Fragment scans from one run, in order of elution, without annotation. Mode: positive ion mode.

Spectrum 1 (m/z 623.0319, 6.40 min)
[
289.9311 / 8
331.9431 / 13
351.9506 / 10
393.9638 / 24
413.9705 / 15
415.9669 / 14
455.9815 / 19
457.9790 / 6
475.9899 / 23
477.9853 / 35
540.0040 / 100
541.0068 / 10
558.0149 / 30
623.0318 / 82
]

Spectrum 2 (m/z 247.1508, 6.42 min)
[
70.0290 / 4
98.0304 / 5
107.0287 / 9
120.0536 / 17
124.0592 / 100
125.0644 / 10
148.0634 / 22
154.0507 / 19
165.0912 / 6
]

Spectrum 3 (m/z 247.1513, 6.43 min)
[
98.0293 / 9
107.0319 / 8
120.0542 / 15
124.0596 / 100
125.0624 / 6
148.0630 / 24
154.0474 / 5
165.0903 / 7
189.0909 / 5
]

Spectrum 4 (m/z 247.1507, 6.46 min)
[
83.0264 / 4
120.0530 / 14
124.0594 / 100
125.0620 / 7
148.0618 / 29
149.0641 / 3
153.0419 / 4
154.0482 / 9
]

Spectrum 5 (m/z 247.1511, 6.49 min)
[
83.0288 / 3
98.0298 / 4
107.0313 / 5
120.0528 / 12
124.0594 / 100
125.0632 / 12
148.0628 / 24
154.0502 / 14
165.0887 / 10
172.0901 / 3
189.0947 / 6
]

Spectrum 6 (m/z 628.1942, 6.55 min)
[
223.0453 / 49
224.0484 / 16
225.0260 / 35
266.9820 / 16
284.9975 / 51
299.0487 / 58
300.0532 / 19
301.0485 / 15
355.0600 / 100
356.0586 / 40
357.0584 / 21
359.0196 / 27
371.0908 / 18
625.0340 / 14
]

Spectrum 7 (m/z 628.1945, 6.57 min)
[
223.0463 / 61
224.0467 / 12
225.0256 / 32
281.0380 / 20
283.2497 / 12
284.9963 / 54
299.0496 / 58
355.0603 / 100
356.0606 / 39
357.0583 / 21
359.0203 / 30
360.0207 / 12
371.0913 / 18
625.0345 / 14
]

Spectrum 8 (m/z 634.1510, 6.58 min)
[
91.0245 / 9
223.0476 / 12
224.0475 / 7
225.0421 / 12
300.0494 / 17
301.0470 / 9
355.0643 / 7
356.0617 / 25
357.0627 / 18
358.0595 / 12
359.0579 / 8
361.0210 / 17
373.0885 / 12
634.1501 / 100
]

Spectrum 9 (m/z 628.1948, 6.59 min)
[
167.0331 / 17
223.0457 / 56
225.0270 / 35
266.9843 / 16
284.9964 / 56
285.9969 / 17
299.0492 / 52
355.0604 / 100
356.0603 / 38
357.0555 / 23
359.0186 / 37
360.0194 / 15
371.0938 / 19
625.0422 / 17
]

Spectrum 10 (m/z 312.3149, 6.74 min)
[
88.0445 / 7
102.0601 / 12
130.0944 / 3
312.3146 / 100
]

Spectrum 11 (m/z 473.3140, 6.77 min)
[
159.0953 / 5
249.0516 / 49
251.0301 / 21
305.1194 / 80
306.1186 / 13
307.0966 / 17
361.1823 / 100
362.1887 / 29
363.1626 / 15
417.2474 / 8
418.2573 / 6
470.3098 / 8
471.3162 / 5
]

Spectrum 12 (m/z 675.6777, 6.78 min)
[
95.0543 / 6
109.0714 / 7
111.0883 / 8
114.0630 / 6
121.0732 / 6
135.0907 / 7
142.0967 / 6
149.1081 / 10
156.1155 / 6
303.2926 / 25
321.3040 / 38
322.3079 / 13
338.3318 / 100
339.3343 / 31
]

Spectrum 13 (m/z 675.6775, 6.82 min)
[
95.0544 / 7
97.0697 / 9
109.0707 / 6
135.0904 / 13
149.1092 / 9
198.1681 / 7
254.2297 / 6
303.2874 / 8
321.3023 / 24
338.3333 / 100
339.3336 / 29
340.3378 / 6
535.4667 / 11
537.4839 / 19
]

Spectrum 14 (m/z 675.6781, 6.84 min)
[
109.0732 / 6
111.0875 / 7
114.0628 / 7
121.0738 / 8
125.0687 / 7
135.0916 / 7
149.1084 / 7
156.1149 / 7
163.1242 / 7
303.2918 / 22
321.3037 / 28
322.3102 / 8
338.3321 / 100
339.3362 / 30
]

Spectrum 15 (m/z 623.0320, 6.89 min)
[
289.9309 / 7
331.9428 / 13
351.9502 / 9
393.9629 / 23
413.9693 / 15
415.9667 / 13
455.9821 / 20
457.9792 / 6
475.9891 / 23
477.9850 / 38
540.0040 / 100
541.0074 / 10
558.0148 / 33
623.0314 / 88
]

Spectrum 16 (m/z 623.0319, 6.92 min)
[
289.9316 / 7
331.9438 / 13
351.9502 / 10
393.9633 / 25
413.9703 / 17
415.9655 / 15
455.9824 / 22
457.9773 / 7
475.9893 / 24
477.9851 / 41
540.0035 / 100
541.0052 / 9
558.0136 / 37
623.0312 / 79
]

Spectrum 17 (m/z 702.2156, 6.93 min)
[
194.9841 / 17
223.0452 / 42
225.0241 / 20
281.0380 / 15
284.9975 / 32
299.0487 / 60
300.0506 / 15
355.0597 / 100
356.0606 / 35
357.0574 / 19
359.0204 / 53
360.0193 / 17
371.0917 / 21
429.0820 / 30
]

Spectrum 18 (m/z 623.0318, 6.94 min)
[
289.9299 / 7
331.9431 / 13
351.9502 / 10
393.9637 / 24
413.9697 / 14
415.9666 / 15
455.9812 / 19
457.9781 / 7
475.9899 / 22
477.9846 / 38
540.0036 / 100
541.0060 / 10
558.0142 / 33
623.0317 / 88
]

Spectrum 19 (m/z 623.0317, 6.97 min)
[
289.9308 / 7
331.9439 / 14
351.9511 / 9
393.9627 / 24
413.9701 / 17
415.9662 / 16
455.9832 / 20
457.9790 / 8
475.9896 / 24
477.9857 / 39
540.0041 / 100
541.0057 / 8
558.0156 / 35
623.0316 / 82
]

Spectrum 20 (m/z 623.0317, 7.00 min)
[
289.9301 / 9
331.9434 / 14
351.9513 / 10
393.9635 / 26
413.9710 / 16
415.9655 / 16
455.9816 / 23
457.9786 / 7
475.9893 / 25
477.9852 / 38
540.0037 / 100
541.0069 / 10
558.0139 / 36
623.0313 / 87
]

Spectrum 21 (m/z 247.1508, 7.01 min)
[
70.0285 / 3
98.0301 / 4
103.0247 / 2
107.0313 / 9
120.0532 / 8
124.0603 / 100
125.0616 / 4
148.0622 / 19
154.0508 / 8
165.0896 / 13
245.1152 / 2
]

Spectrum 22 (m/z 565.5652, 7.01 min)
[
281.2814 / 15
282.2664 / 98
283.2684 / 19
284.2819 / 4
299.2919 / 15
309.3157 / 17
310.2993 / 100
311.3047 / 29
312.3082 / 3
327.3253 / 13
328.3271 / 5
563.3811 / 2
565.5656 / 3
]

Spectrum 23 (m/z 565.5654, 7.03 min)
[
281.2818 / 17
282.2657 / 100
283.2683 / 22
284.2788 / 5
299.2927 / 18
300.2942 / 3
309.3143 / 22
310.2990 / 97
311.3012 / 27
312.3093 / 4
327.3257 / 22
328.3302 / 4
563.3653 / 2
565.5612 / 4
]

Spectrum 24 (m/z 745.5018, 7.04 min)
[
111.0874 / 2
122.0684 / 3
135.0901 / 2
190.8836 / 2
194.9828 / 100
195.9852 / 3
551.5022 / 12
552.5035 / 6
573.4815 / 6
574.4861 / 2
577.5170 / 4
622.0334 / 2
685.4401 / 5
745.5045 / 12
]

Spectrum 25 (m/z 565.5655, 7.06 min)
[
109.0726 / 2
281.2818 / 11
282.2660 / 86
283.2696 / 19
284.2780 / 4
299.2916 / 16
300.2957 / 3
309.3153 / 18
310.2988 / 100
311.3009 / 21
312.3125 / 4
327.3260 / 16
328.3305 / 3
565.5639 / 5
]

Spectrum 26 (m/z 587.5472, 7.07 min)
[
255.2175 / 6
310.3008 / 3
391.9685 / 3
413.9729 / 3
558.0162 / 23
559.0170 / 4
585.4299 / 16
587.5494 / 100
]

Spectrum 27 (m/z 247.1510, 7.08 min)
[
83.0269 / 6
98.0278 / 3
103.0238 / 3
107.0296 / 11
113.0036 / 2
120.0531 / 7
121.0554 / 3
124.0594 / 100
125.0625 / 7
148.0625 / 25
149.0656 / 2
154.0486 / 7
165.0905 / 5
]

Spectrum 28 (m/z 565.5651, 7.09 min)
[
281.2813 / 15
282.2661 / 100
283.2679 / 20
284.2773 / 2
299.2926 / 17
300.2965 / 5
309.3154 / 12
310.2998 / 87
311.3025 / 22
312.3065 / 3
327.3256 / 12
328.3304 / 6
547.5535 / 1
565.5673 / 4
]

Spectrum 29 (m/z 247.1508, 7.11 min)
[
65.9983 / 3
70.0297 / 2
83.0273 / 4
98.0299 / 3
103.0233 / 2
107.0299 / 6
120.0525 / 11
124.0592 / 100
125.0637 / 3
148.0625 / 22
149.0678 / 3
154.0505 / 7
165.0882 / 7
189.0922 / 2
]

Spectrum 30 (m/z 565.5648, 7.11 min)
[
281.2818 / 12
282.2660 / 100
283.2695 / 21
284.2727 / 3
299.2912 / 20
300.2975 / 5
309.3150 / 15
310.2995 / 98
311.3024 / 25
312.3061 / 3
327.3256 / 21
328.3304 / 3
547.5472 / 2
565.5632 / 6
]

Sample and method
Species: Staphylococcus sp.
Acquired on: impact HD
This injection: setting: human skin isolate; material: culture extract of skin isolate; extract: SPE HLB, 100% MeOH elution; medium: TSB
Title: Human Skin Microbiome Isolates
